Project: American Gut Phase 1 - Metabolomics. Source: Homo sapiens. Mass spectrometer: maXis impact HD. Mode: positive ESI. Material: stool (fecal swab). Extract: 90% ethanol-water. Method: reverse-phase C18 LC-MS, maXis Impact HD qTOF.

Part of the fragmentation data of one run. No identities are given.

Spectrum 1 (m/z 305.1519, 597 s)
80.9478(15)  83.0591(17)  87.9741(21)  168.0359(34)  190.0196(54)  212.2373(100)  245.0991(20)  264.0096(23)  284.9493(19)  303.1340(20)

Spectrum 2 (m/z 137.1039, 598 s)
94.0658(9)  109.0777(7)  122.0834(20)  137.1062(100)

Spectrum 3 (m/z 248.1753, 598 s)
80.9467(15)  124.0341(3)  124.0869(100)  125.0897(7)  146.0852(4)  165.1109(17)  189.1099(6)  191.0127(4)  230.1418(8)  248.1766(8)

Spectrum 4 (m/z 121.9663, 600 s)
83.0611(8)  121.9648(100)

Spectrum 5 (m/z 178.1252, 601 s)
91.0538(15)  138.0909(6)  150.0907(6)  150.1053(7)  151.1083(6)  160.0740(5)  161.0385(7)  178.1250(100)

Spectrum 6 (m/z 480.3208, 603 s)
90.9741(16)  98.9842(24)  124.9362(100)  142.9424(19)  174.9429(11)  226.9490(14)  274.1454(10)  311.1311(47)  312.8334(11)  368.2168(14)

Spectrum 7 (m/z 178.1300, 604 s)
91.0513(75)  119.0489(100)  121.0770(49)  123.0796(41)  124.0719(32)  132.0808(39)  137.1052(26)  161.0773(26)  161.1051(38)  162.0979(29)

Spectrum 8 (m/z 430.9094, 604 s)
98.9850(17)  102.0684(11)  226.9497(100)  252.8753(9)  293.1873(9)  297.9539(9)  428.3091(22)  429.2658(11)  429.3176(24)  429.3894(8)

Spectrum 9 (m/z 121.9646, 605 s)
80.0491(11)  121.9660(100)

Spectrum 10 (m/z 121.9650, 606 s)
83.0610(16)  118.9369(9)  121.9655(100)

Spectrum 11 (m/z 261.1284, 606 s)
90.9758(28)  132.9897(6)  137.0827(5)  162.0918(5)  173.9682(6)  175.0662(6)  200.2034(5)  219.1606(4)  259.1455(5)  261.1307(100)

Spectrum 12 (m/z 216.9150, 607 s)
82.9444(40)  90.9764(100)  118.0624(69)  129.0756(52)  148.0112(52)  158.0731(48)  162.0765(48)  163.0225(54)  215.1278(52)  215.2520(46)

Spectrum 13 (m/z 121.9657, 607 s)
82.0666(7)  121.9655(100)

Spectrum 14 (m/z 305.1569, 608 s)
91.0568(9)  104.0106(17)  151.0113(7)  155.9607(11)  168.0382(23)  169.0380(8)  190.0206(22)  212.2371(9)  248.1028(8)  305.1549(100)

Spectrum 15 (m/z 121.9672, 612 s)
75.3638(10)  121.9645(100)

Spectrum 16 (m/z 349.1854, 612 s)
87.9770(7)  133.9817(11)  180.0305(7)  182.9890(8)  211.0327(8)  222.9741(8)  287.1499(7)  346.9814(8)  347.1798(12)  349.1819(100)

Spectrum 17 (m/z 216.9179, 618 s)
80.9465(100)  89.9786(16)  90.9766(41)  115.0877(23)  142.1578(22)  148.9369(15)  149.0109(16)  157.0232(19)  158.9691(16)  215.0868(13)

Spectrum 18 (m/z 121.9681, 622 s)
107.0597(5)  121.9651(100)

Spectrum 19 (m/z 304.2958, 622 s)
91.0549(17)  101.0711(10)  104.0118(9)  147.0136(11)  151.0127(15)  168.0376(31)  190.0195(10)  212.2390(28)  258.0081(13)  304.2989(100)

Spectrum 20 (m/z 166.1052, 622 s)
83.0647(3)  85.0369(3)  106.9797(4)  124.0862(100)  125.0827(6)  139.0583(3)  148.0874(7)  151.0110(2)

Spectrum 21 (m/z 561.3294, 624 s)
124.0850(9)  226.9519(33)  263.2311(16)  282.2761(8)  310.3162(8)  414.9767(9)  521.1227(9)  559.3790(94)  559.5168(100)  561.3245(84)

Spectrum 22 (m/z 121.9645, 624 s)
83.0634(9)  114.0407(11)  121.9643(100)

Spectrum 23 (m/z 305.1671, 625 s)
104.0086(34)  151.0148(41)  152.0134(28)  168.0392(63)  170.0287(78)  190.0152(44)  212.2362(100)  237.0556(33)  286.1248(25)  303.1362(47)

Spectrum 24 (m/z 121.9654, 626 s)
98.4597(12)  121.9650(100)

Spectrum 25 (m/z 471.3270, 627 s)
90.9781(12)  104.0062(13)  143.0107(11)  147.1187(10)  156.9839(9)  200.9557(9)  203.1721(9)  270.9818(11)  468.9490(11)  471.3265(100)

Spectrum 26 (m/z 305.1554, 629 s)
91.0536(16)  96.9200(6)  104.0049(8)  155.9649(10)  168.0365(15)  170.0310(11)  190.0195(15)  212.2166(9)  303.1431(9)  305.1581(100)
